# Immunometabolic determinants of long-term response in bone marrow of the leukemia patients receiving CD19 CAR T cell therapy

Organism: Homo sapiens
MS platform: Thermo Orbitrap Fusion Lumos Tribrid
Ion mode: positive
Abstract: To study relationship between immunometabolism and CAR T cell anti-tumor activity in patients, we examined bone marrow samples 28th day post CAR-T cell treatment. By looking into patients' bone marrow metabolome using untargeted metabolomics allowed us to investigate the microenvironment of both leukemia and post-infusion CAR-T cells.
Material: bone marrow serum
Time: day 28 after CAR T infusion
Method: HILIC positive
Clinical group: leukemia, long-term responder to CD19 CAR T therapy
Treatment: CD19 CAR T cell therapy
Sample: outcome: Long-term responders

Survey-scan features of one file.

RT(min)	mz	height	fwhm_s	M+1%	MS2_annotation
1.03	467.373	6.6e6	2	-
1.03	251.201	6.4e6	2	-
1.03	521.420	5.3e6	3	-
1.03	403.357	4.8e6	3	-
1.03	433.368	4.8e6	2	-
1.03	447.347	4.7e6	2	-
1.03	519.404	4.3e6	2	-
1.03	207.174	4.2e6	2	-
1.03	465.358	4.1e6	2	-
1.03	449.362	4.1e6	2	-
1.03	503.409	3.4e6	2	-
1.03	105.070	3.3e6	2	-
1.03	261.221	3.1e6	2	-
1.03	593.477	3.0e6	2	-
1.03	225.185	2.8e6	2	-
1.03	610.504	2.3e6	2	-
1.03	419.352	2.3e6	2	-
1.03	121.101	2.0e6	3	-
1.05	780.553	6.5e6	3	-	C42H80NNaO8P+
1.06	758.569	1.2e8	2	48	PC 34:2, C42H80NO8P [M+H]+
1.06	782.569	4.2e7	2	51
1.06	784.584	4.0e7	2	47
1.06	786.599	2.1e7	2	47	PC 36:2, C44H84NO8P [M+H]+
1.06	756.554	1.6e7	2	-	C42H79NO8P+
1.06	732.553	7.5e6	2	-
1.06	184.073	3.2e6	11	-	C5H15NO4P+
1.07	469.354	3.7e6	2	-	C28H45N4O2+
1.07	104.525	3.5e6	3	-
1.08	235.181	9.0e9	3	15	C14H23N2O+
1.08	86.096	1.4e8	3	6	C5H12N+
1.08	257.162	5.8e6	6	-	C14H22N2NaO+
1.08	239.103	3.2e6	3	-
1.08	231.354	3.2e6	3	-
1.08	234.685	2.7e6	4	-
1.08	202.217	2.6e6	3	-
1.09	178.287	8.2e6	7	-
1.09	178.290	5.0e6	6	-
1.10	703.575	9.0e6	5	46
1.10	701.559	6.0e6	3	44	C39H78N2O6P+
1.10	75.044	5.9e6	8	-
1.10	675.543	2.0e6	4	-
1.11	235.215	2.8e6	10	-
1.12	299.139	3.3e6	5	-	C17H19N2O3+
1.13	235.163	9.5e6	5	-
1.14	521.420	2.0e6	3	-
1.14	125.107	2.0e6	11	-	C7H13N2+
1.20	522.355	1.1e7	5	33	LPC 18:1, C26H52NO7P [M+H]+
1.20	524.371	9.0e6	5	28	LPC 18:0, C26H54NO7P [M+H]+
1.20	544.340	2.3e6	5	40
1.21	496.340	1.8e7	3	27	LPC 16:0, C24H50NO7P [M+H]+
1.21	520.338	7.6e6	4	24	LPC 18:2, C26H50NO7P [M+H]+
1.21	74.096	1.9e6	21	-
1.22	74.060	7.6e6	11	-
1.26	83.060	2.6e6	5	-
1.27	137.071	4.9e6	3	-	C7H9N2O+
1.30	299.139	6.0e7	2	17
1.30	585.270	2.6e7	3	37
1.30	283.108	9.2e6	3	13	C16H15N2O3+
1.30	137.071	5.8e6	4	8	C7H9N2O+
1.30	584.263	4.6e6	4	-
1.30	581.239	3.5e6	3	38
1.31	86.096	8.3e6	6	-	C5H12N+
1.31	122.096	8.2e6	7	9	C8H12N+
1.32	281.248	1.6e7	5	17	C18H33O2+
1.32	299.258	1.2e7	5	21
1.33	263.237	6.1e6	5	18
1.33	253.253	3.9e6	5	18	C17H33O+
1.33	297.243	3.6e6	5	21	C18H33O3+
1.33	317.269	2.5e6	5	26
1.33	245.226	2.5e6	5	-
1.34	612.519	2.9e6	4	39
1.34	614.535	2.4e6	4	44
1.35	469.389	1.3e7	3	32	C28H53O5+
1.35	577.482	8.3e6	5	37	C36H65O5+
1.35	595.493	4.7e6	5	39
1.35	467.373	3.9e6	3	25	C28H51O5+
1.35	575.467	3.9e6	6	35	C36H63O5+
1.35	433.368	3.6e6	3	33	C28H49O3+
1.35	435.347	3.5e6	3	34
1.35	579.497	3.4e6	6	35
1.35	559.472	3.4e6	5	36
1.35	391.357	3.4e6	7	25
1.35	277.216	3.3e6	7	18
1.35	415.357	2.5e6	2	25
1.35	405.373	2.4e6	6	37
1.35	95.085	2.4e6	5	-
1.35	449.363	2.4e6	4	37
1.35	91.054	2.1e6	6	-
1.35	403.357	2.0e6	6	26
1.36	279.232	1.6e7	5	19
1.36	251.201	3.0e6	4	19	C16H27O2+
1.36	207.174	2.2e6	4	-	C14H23O+
1.36	118.065	2.0e6	9	11
1.37	225.185	1.9e6	3	-
1.37	465.357	2.9e6	4	42	C28H49O5+
1.39	122.096	8.8e6	5	-	C8H12N+
1.39	539.431	3.7e6	4	37	C32H59O6+
1.39	503.410	3.6e6	4	38
1.39	83.060	2.4e6	9	-	C4H7N2+
1.40	521.420	1.8e7	3	35
1.40	519.404	3.8e6	6	35
1.40	379.284	2.5e6	3	28
1.41	523.434	2.8e6	4	31
1.42	581.239	2.0e6	2	-
1.43	243.055	2.3e7	11	9	C8H11N4O3S+
1.44	285.123	2.9e6	3	16
1.45	175.087	5.6e6	2	10	C10H11N2O+
1.45	122.096	5.1e6	3	-	C8H12N+
1.45	313.155	2.7e6	3	18
1.46	83.060	2.1e6	7	-	C4H7N2+
1.46	178.290	2.1e6	3	-
1.49	216.069	2.1e6	3	-	C9H14NO3S+
1.51	125.107	6.3e6	3	6	C7H13N2+
1.54	201.044	4.8e6	3	12
1.54	195.123	3.5e6	9	9
1.57	74.096	2.3e6	8	-
1.58	123.055	9.7e6	3	6	Nicotinamide, C6H6N2O [M+H]+
1.58	354.072	7.4e6	2	16	C15H14F2N3O3S+
1.58	239.149	6.0e6	5	10
1.58	145.076	2.7e6	3	-	C9H9N2+
1.58	83.060	2.3e6	4	-
1.59	218.093	5.1e6	9	13	C11H12N3O2+
1.60	564.359	1.9e6	13	27	dodecaethylene glycol, C24H50O13 [M+NH4]+
1.61	74.096	2.2e6	3	6
1.62	300.202	8.4e6	4	15	C12H30NO7+
1.62	283.175	7.7e6	4	12	C12H27O7+
1.64	125.107	3.8e6	6	-	C7H13N2+
1.65	344.228	2.5e7	5	17	C14H34NO8+
1.66	327.201	8.7e6	5	15
1.67	786.598	3.2e6	28	47	PC 36:2, C44H84NO8P [M+H]+
1.67	783.572	3.0e6	24	-
1.67	74.096	2.4e6	6	7
1.68	245.070	9.7e7	5	8
1.68	388.254	3.6e7	5	18
1.68	185.129	9.4e6	5	9	C9H17N2O2+
1.68	126.012	2.9e6	5	-
1.68	83.060	2.3e6	6	-
1.69	371.227	6.6e6	5	18
1.70	122.096	3.7e6	5	-	C8H12N+
1.72	432.280	2.2e7	6	20	C18H42NO10+
1.72	415.254	2.8e6	6	21	C18H39O10+
1.73	83.060	2.0e6	5	-
1.76	122.096	4.9e6	5	-	C8H12N+
1.78	476.306	1.6e7	7	21
1.81	122.096	5.3e6	12	-	C8H12N+
1.81	74.096	2.3e6	5	-
1.82	520.335	9.0e6	9	27
1.82	785.587	2.7e6	30	-
1.86	83.060	2.1e6	6	6
1.86	125.107	2.0e6	8	-	C7H13N2+
1.88	564.359	3.4e6	8	23	dodecaethylene glycol, C24H50O13 [M+NH4]+
1.89	74.096	2.4e6	9	-
1.91	760.582	7.2e6	38	-
1.97	758.569	2.0e7	34	47	PC 34:2, C42H80NO8P [M+H]+
1.98	153.066	1.1e7	14	8	C7H8N2O2 [M+H]+
1.99	221.092	4.6e6	27	12	C11H13N2O3+
1.99	192.159	3.6e6	14	9	Triisopropanolamine, C9H21NO3 [M+H]+
1.99	154.050	3.0e6	9	8	C7H8NO3+
2.03	177.066	1.9e6	10	11
2.10	269.099	3.3e6	43	-	C17H17OS+
2.10	74.096	2.6e6	9	-
2.12	175.087	3.6e6	26	-	C10H11N2O+
2.17	96.044	2.1e6	3	-
2.19	192.159	2.5e6	7	10	Triisopropanolamine, C9H21NO3 [M+H]+
2.19	251.175	2.4e6	15	-	Lidocaine-N-Oxide, C14H22N2O2 [M+H]+
2.23	83.060	2.3e6	5	-
2.27	83.060	2.1e6	2	-
2.30	122.096	5.8e6	14	-	C8H12N+
2.40	146.060	2.3e6	40	-	C9H8NO+
2.41	218.092	1.2e7	29	12	C11H12N3O2+
2.41	145.076	3.6e6	28	-
2.42	74.096	2.8e6	29	-
2.45	125.107	3.3e6	49	-	C7H13N2+
2.50	83.060	2.2e6	14	6
2.51	532.251	2.1e6	107	40
2.52	122.096	5.2e6	3	-	C8H12N+
2.53	264.160	6.3e7	73	16	C15H22NO3+
2.53	252.020	5.3e6	60	-
2.53	278.139	2.4e6	106	-	C15H20NO4+
2.57	122.096	5.3e6	5	-	C8H12N+
2.57	210.993	2.6e6	56	-
2.65	83.060	2.2e6	9	-
2.67	83.060	2.3e6	2	-
2.72	83.060	2.1e6	4	-
2.73	122.096	5.6e6	18	-	C8H12N+
2.80	83.060	1.9e6	3	-
2.90	83.060	2.0e6	11	-
2.94	783.572	1.2e7	19	-
2.94	74.096	3.3e6	24	-
2.94	102.128	2.2e6	4	-	C6H16N+
2.94	107.049	2.0e6	4	-
2.97	122.096	6.1e6	4	-	C8H12N+
3.00	122.096	6.0e6	2	-	C8H12N+
3.01	125.107	2.7e6	3	-	C7H13N2+
3.02	782.569	2.5e7	19	-
3.02	780.553	3.2e6	19	50
3.08	83.060	2.0e6	8	-
3.09	125.107	2.5e6	3	-	C7H13N2+
3.10	784.584	2.6e7	19	47
3.11	786.599	1.6e7	19	45	PC 36:2, C44H84NO8P [M+H]+
3.11	74.096	3.4e6	5	-
3.11	102.128	2.3e6	9	-	C6H16N+
3.16	122.096	6.3e6	19	-	C8H12N+
3.18	184.073	2.4e6	31	-	C5H15NO4P+
3.19	74.096	3.2e6	5	-
3.23	758.569	8.8e7	19	45	PC 34:2, C42H80NO8P [M+H]+
3.23	760.582	3.1e7	19	40
3.23	757.557	4.0e6	20	-
3.25	74.096	3.7e6	3	-
3.26	125.107	2.7e6	11	-	C7H13N2+
3.26	83.060	2.0e6	3	8
3.27	756.554	8.8e6	20	-	PC 34:3, C42H78NO8P [M+H]+
3.27	84.285	2.5e6	19	-
3.30	102.128	2.6e6	12	-	C6H16N+
3.35	102.128	2.7e6	7	9	C6H16N+
3.36	122.096	5.9e6	2	-	C8H12N+
3.37	125.107	2.8e6	6	-	C7H13N2+
3.39	733.557	2.7e6	15	-
3.42	732.554	5.8e6	16	-
3.46	83.060	2.4e6	5	-
3.47	730.538	3.5e6	15	-	C40H77NO8P+
3.50	74.096	4.0e6	15	-
3.52	399.251	2.2e6	234	-
3.55	83.060	2.3e6	12	-
3.66	102.128	2.8e6	34	-	C6H16N+
3.72	252.020	4.6e6	42	-
3.78	122.097	4.8e6	3	-	C8H12N+
3.78	125.107	3.3e6	40	-	C7H13N2+
3.82	210.993	2.3e6	42	-
3.83	83.060	2.3e6	9	-
3.87	83.060	2.1e6	14	-
3.89	124.087	2.0e6	8	-
3.91	269.099	2.9e6	38	17	C17H17OS+
3.92	114.066	5.5e7	2	-	C4H8N3O+
3.94	114.066	1.3e8	3	-	C4H8N3O+
4.01	115.063	2.2e6	5	-
4.09	122.096	4.7e6	11	-	C8H12N+
4.10	136.048	2.1e6	4	-
4.12	137.046	3.1e6	3	-
4.12	102.128	2.4e6	12	-	C6H16N+
4.18	114.066	3.7e8	3	-	C4H8N3O+
4.19	136.048	2.2e6	5	-
4.24	114.070	5.6e6	22	-
4.27	227.125	2.7e7	19	8	C8H15N6O2+
4.29	136.048	2.5e6	6	-
4.30	114.066	4.2e8	8	4	C4H8N3O+
4.30	115.063	4.5e6	21	5
4.30	122.096	4.5e6	6	-	C8H12N+
4.32	114.066	3.7e8	2	0	C4H8N3O+
4.36	250.105	2.5e6	13	-
4.41	202.180	7.8e6	11	11	4-Hydroxy-1-(2-hydroxyethyl)-2,2,6,6-tetramethylpiperidine, C11H23NO2 [M+H]+
4.41	122.096	4.7e6	5	-	C8H12N+
4.41	111.055	2.0e6	5	-	C5H7N2O+
4.42	114.066	6.5e7	4	-	C4H8N3O+
4.46	137.046	7.9e7	13	5
4.49	129.066	2.5e6	15	-	C5H9N2O2+
4.51	122.096	4.4e6	7	-	C8H12N+
4.51	83.060	2.3e6	10	-
4.56	111.055	2.6e6	9	-	C5H7N2O+
4.62	83.060	2.5e6	7	-
4.65	137.046	3.6e6	6	-
4.65	125.107	3.4e6	51	-	C7H13N2+
4.65	124.087	2.2e6	19	-
4.69	83.060	2.6e6	4	-
4.75	108.056	2.8e6	8	-	C5H6N3+
4.80	701.559	2.2e6	18	39	C39H78N2O6P+
4.81	703.574	4.5e6	22	43
4.86	108.056	3.6e6	6	-	C5H6N3+
4.90	124.087	2.4e6	45	-
4.94	83.060	2.5e6	6	-
4.95	108.056	3.7e6	5	7	C5H6N3+
5.03	74.096	1.2e7	46	4
5.04	108.056	3.7e6	6	-	C5H6N3+
5.04	83.060	2.2e6	5	-
5.04	464.283	2.0e6	16	27
5.08	544.339	5.3e6	30	32	C26H52NNaO7P+
5.08	546.355	3.0e6	30	-
5.08	429.072	2.3e6	50	-
5.09	524.371	1.8e7	33	30	LPC 18:0, C26H54NO7P [M+H]+
5.11	125.107	2.1e6	21	-	C7H13N2+
5.11	166.072	2.0e6	11	-	C6H8N5O+
5.12	428.069	1.4e7	52	-
5.12	226.082	3.3e6	15	-	C9H12N3O4+
5.13	426.358	8.2e6	5	28	C25H48NO4+
5.13	83.060	2.0e6	11	-
5.14	108.056	3.3e6	16	-	C5H6N3+
5.17	424.342	3.7e6	4	28	C25H46NO4+
5.19	400.342	7.4e6	4	25	C23H46NO4+
5.20	384.079	6.4e6	52	17
5.20	398.326	2.6e6	5	26	CAR 16:1, C23H43NO4 [M+H]+
5.24	522.355	3.0e7	29	30	LPC 18:1, C26H52NO7P [M+H]+
5.24	510.355	2.0e6	24	31
5.25	520.340	5.1e7	18	28	LPC 18:2, C26H50NO7P [M+H]+
5.26	370.295	7.2e6	4	22	CAR 14:1, C21H39NO4 [M+H]+
5.26	316.248	3.8e6	6	21	CAR 10:0, C17H33NO4 [M+H]+
5.26	729.590	2.8e6	4	41	C41H81N2O6P [M+H]+
5.26	372.311	2.8e6	3	24
5.26	731.604	1.9e6	4	41
5.27	313.155	1.6e7	7	19	C18H20N2O3 [M+H]+
5.27	120.081	2.3e6	31	11	C8H10N+
5.29	496.340	1.9e8	17	26	LPC 16:0, C24H50NO7P [M+H]+
5.29	703.574	3.0e7	4	41
5.30	701.559	1.5e7	3	48	C39H78N2O6P+
5.30	368.279	4.9e6	4	23	C21H38NO4+
5.30	689.559	2.5e6	3	41
5.31	494.324	1.5e7	10	28
5.32	675.543	7.7e6	4	41	SM 32:1;O2, C37H75N2O6P [M+H]+
5.32	247.167	4.9e6	20	-	C12H19N6+
5.34	344.279	3.8e6	4	22
5.36	111.055	1.2e7	42	-	C5H7N2O+
5.36	468.308	1.1e7	7	25	LPC 14:0, C22H46NO7P [M+H]+
5.36	159.076	8.3e6	13	7
5.36	342.264	7.6e6	4	19	CAR 12:1, C19H35NO4 [M+H]+
5.38	174.103	3.1e6	4	12
5.39	480.345	4.4e6	4	25	C24H51NO6P+
5.39	74.096	2.9e6	8	4
5.43	184.073	8.2e6	5	-	C5H15NO4P+
5.43	568.339	9.2e6	3	31
5.43	279.170	3.1e6	5	-
5.43	328.248	2.3e6	5	19
5.44	316.248	9.1e6	5	16	CAR 10:0, C17H33NO4 [M+H]+
5.45	524.370	1.1e8	4	29	LPC 18:0, C26H54NO7P [M+H]+
5.45	544.340	2.7e7	3	31
5.45	546.355	1.7e7	3	29
5.46	314.233	6.9e6	6	19	CAR 10:1, C17H31NO4 [M+H]+
5.47	522.355	1.8e8	4	27
5.47	580.408	1.9e6	4	43
5.48	510.355	1.2e7	4	24
5.48	542.323	3.8e6	4	27
5.48	578.393	2.6e6	3	29
5.49	520.340	2.4e8	3	29
5.49	74.096	4.9e6	3	-
5.49	478.329	3.6e6	3	-	C24H49NO6P+
5.49	508.340	3.1e6	4	19
5.49	104.107	2.2e6	5	-
5.50	496.340	8.3e8	3	26	LPC 16:0, C24H50NO7P [M+H]+
5.50	518.323	1.3e7	3	28	C24H50NNaO7P+
5.50	554.393	9.2e6	3	26
5.50	508.376	4.2e6	2	21
5.50	178.288	2.9e6	3	-
5.50	124.084	2.0e6	3	-
5.51	494.324	5.1e7	3	25
5.52	86.096	1.6e7	2	9	C5H12N+
5.52	482.324	1.5e7	2	25
5.53	482.360	6.5e6	2	29
5.54	94.065	2.3e6	3	4	C6H8N+
5.54	512.334	2.3e6	5	27
5.55	468.308	3.8e7	3	25	LPC 14:0, C22H46NO7P [M+H]+
5.56	86.096	2.8e7	4	5	C5H12N+
5.56	526.292	6.2e6	2	30	C27H45NO7P+
5.57	247.144	1.5e7	6	16
5.57	502.292	8.0e6	2	28
5.57	188.071	5.6e6	6	10
5.58	480.308	1.1e7	2	25	C23H47NO7P+
5.60	478.293	1.3e7	2	26
5.61	454.293	9.7e6	2	24	C21H45NO7P+
5.61	310.201	6.2e6	5	17	CAR 10:3, C17H27NO4 [M+H]+
5.62	288.217	4.3e6	3	18
5.66	86.096	1.7e7	2	-	C5H12N+
5.68	512.334	5.1e6	4	26
5.70	74.096	1.1e7	10	4
5.72	286.201	2.7e7	2	17	C15H28NO4+
5.73	226.094	2.3e6	5	8
5.76	414.300	1.5e7	2	25	C26H40NO3+
5.76	432.311	5.5e6	2	26
5.76	450.321	4.9e6	2	29	Glycoursodeoxycholic acid, C26H43NO5 [M+H]+
5.76	158.154	2.0e6	4	10
5.77	247.167	5.1e6	13	12	C12H19N6+
5.77	118.123	3.0e6	12	-	C6H16NO+
5.78	105.110	6.5e6	2	-
5.78	526.264	2.0e6	3	27
5.81	104.107	3.0e8	3	0
5.81	105.110	1.7e7	3	2
5.84	260.186	3.1e6	2	13
5.86	74.096	8.8e6	6	4
5.86	118.123	2.8e6	7	-	C6H16NO+
5.89	464.283	1.7e7	3	29
5.89	74.096	7.3e6	4	5
5.89	597.287	3.1e6	3	28
5.89	281.113	2.1e6	2	12	C13H17N2O5+
5.98	464.283	2.2e6	2	27
6.12	74.096	3.2e6	25	-
6.13	172.133	2.8e7	3	10	gabapentin, C9H17NO2 [M+H]+
6.13	265.118	4.1e6	2	14
6.13	154.123	3.8e6	3	9	C9H16NO+
6.18	413.070	2.0e6	6	15
6.20	173.128	2.1e6	4	9
6.21	265.118	2.1e6	2	13	C13H17N2O4+
6.25	534.312	2.1e6	4	23
6.27	118.123	5.7e6	5	7	C6H16NO+
6.28	490.285	3.5e6	4	23
6.30	446.259	5.0e6	5	17
6.30	454.293	2.4e6	12	27	C26H41NNaO4+
6.32	232.154	1.5e7	5	11	C11H22NO4+
6.32	402.233	6.6e6	5	17
6.35	358.207	5.6e6	5	14
6.36	414.300	6.5e7	3	29	C26H40NO3+
6.36	449.337	7.3e6	3	27
6.36	432.311	3.4e6	3	26	C26H42NO4+
6.36	339.268	3.0e6	3	26
